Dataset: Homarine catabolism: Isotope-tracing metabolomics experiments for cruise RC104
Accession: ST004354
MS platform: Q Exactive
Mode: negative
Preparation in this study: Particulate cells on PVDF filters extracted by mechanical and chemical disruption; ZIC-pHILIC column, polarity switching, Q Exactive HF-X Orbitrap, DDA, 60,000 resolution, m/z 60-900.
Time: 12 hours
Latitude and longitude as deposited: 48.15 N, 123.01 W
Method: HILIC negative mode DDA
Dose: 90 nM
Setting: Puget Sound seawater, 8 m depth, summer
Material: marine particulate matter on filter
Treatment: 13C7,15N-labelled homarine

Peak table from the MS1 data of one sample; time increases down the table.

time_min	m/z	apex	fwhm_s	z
1.97	287.1134	1.4e4	15	-
1.97	281.1026	1.2e4	11	-
1.99	227.0920	6.6e4	22	-
1.99	159.0836	2.5e4	23	-
1.99	136.0028	2.1e4	24	-
1.99	153.0216	1.4e4	17	-
1.99	209.0815	1.3e4	19	-
2.01	145.0859	4.1e4	18	-
2.01	61.0031	1.6e4	77	-
2.01	167.1180	1.6e4	19	-
2.01	253.1077	1.3e4	21	-
2.01	208.0111	1.3e4	22	-
2.01	219.1021	1.2e4	15	-
2.01	187.0227	1.2e4	7	-
2.03	163.0615	3.5e4	47	-
2.03	61.0255	1.8e4	67	-
2.06	163.0754	2.4e4	15	-
2.06	197.1176	1.8e4	12	-
2.08	61.0168	5.8e4	8	-
2.08	199.0063	4.6e4	20	-
2.08	125.0595	3.2e4	33	-
2.08	255.0870	2.7e4	11	-
2.08	117.0908	2.6e4	27	-
2.08	170.1177	2.0e4	28	-
2.08	217.0415	1.9e4	16	-
2.08	277.1290	1.6e4	20	-
2.08	229.1551	1.5e4	11	-
2.08	155.0338	1.4e4	18	-
2.08	79.9560	1.3e4	8	-
2.08	182.9304	1.2e4	22	-
2.10	514.3235	1.8e4	25	-
2.10	85.0394	1.4e4	21	-
2.13	209.0071	5.4e4	7	-
2.13	211.0970	2.4e4	17	-
2.13	228.1599	1.8e4	11	-
2.15	193.1072	5.1e4	18	-
2.15	375.1291	4.4e4	16	-
2.15	123.9008	4.1e4	82	-
2.15	105.0544	3.4e4	16	-
2.15	367.2120	2.6e4	16	-
2.15	193.0498	2.1e4	28	-
2.15	338.2445	1.6e4	18	-
2.17	145.0508	9.2e4	18	-
2.17	129.0545	4.0e4	31	-
2.17	159.0664	3.4e4	18	-
2.17	87.0074	1.8e4	32	-
2.17	334.8959	1.4e4	16	-
2.19	213.9632	3.6e4	23	-
2.19	287.1286	2.9e4	12	-
2.19	71.0125	1.6e4	34	-
2.19	196.0244	1.4e4	31	-
2.22	61.1149	8.0e4	18	-
2.22	97.0394	4.3e4	11	-
2.22	211.2790	4.3e4	31	-
2.22	121.0282	4.2e4	26	-
2.22	69.0081	1.5e4	11	-
2.22	259.1183	1.4e4	18	-
2.22	211.7863	1.4e4	36	-
2.22	99.0438	1.2e4	22	-
2.24	61.0167	8.5e4	9	-
2.24	302.0263	2.6e4	19	-
2.24	212.2364	2.3e4	12	-
2.24	225.0760	2.2e4	50	-
2.24	401.2400	2.2e4	17	-
2.24	84.0441	1.7e4	23	-
2.24	107.9328	1.5e4	60	-
2.26	305.1237	6.2e4	12	-
2.26	213.0429	4.6e4	14	-
2.26	61.0360	3.2e4	24	-
2.26	187.0967	2.3e4	12	-
2.26	123.0187	1.7e4	32	-
2.28	61.0173	4.1e4	8	-
2.28	241.0712	3.8e4	16	-
2.28	163.0390	2.8e4	15	-
2.28	125.8990	2.1e4	20	-
2.28	337.1501	2.0e4	8	-
2.28	189.1122	1.5e4	13	-
2.28	223.0606	1.5e4	18	-
2.30	379.1152	3.5e4	12	-
2.30	157.0503	2.8e4	14	-
2.30	134.0058	1.8e4	12	-
2.30	142.0988	1.7e4	11	-
2.30	125.8978	1.6e4	82	-
2.33	139.0058	4.9e4	11	-
2.33	224.9844	3.7e4	26	-
2.33	93.0176	2.7e4	21	-
2.33	297.1703	2.5e4	7	-
2.35	135.0439	8.2e4	7	-
2.35	193.0861	7.2e4	8	-
2.35	225.1603	6.4e4	11	-
2.35	291.1082	5.8e4	6	-
2.35	214.1438	2.8e4	6	-
2.35	149.0960	2.3e4	7	-
2.35	107.0489	2.2e4	15	-
2.35	109.0646	2.0e4	7	-
2.35	115.0500	1.6e4	18	-
2.35	111.0802	1.4e4	6	-
2.35	215.0552	1.2e4	12	-
2.37	155.0702	8.8e4	7	-
2.37	143.0702	8.6e4	7	-
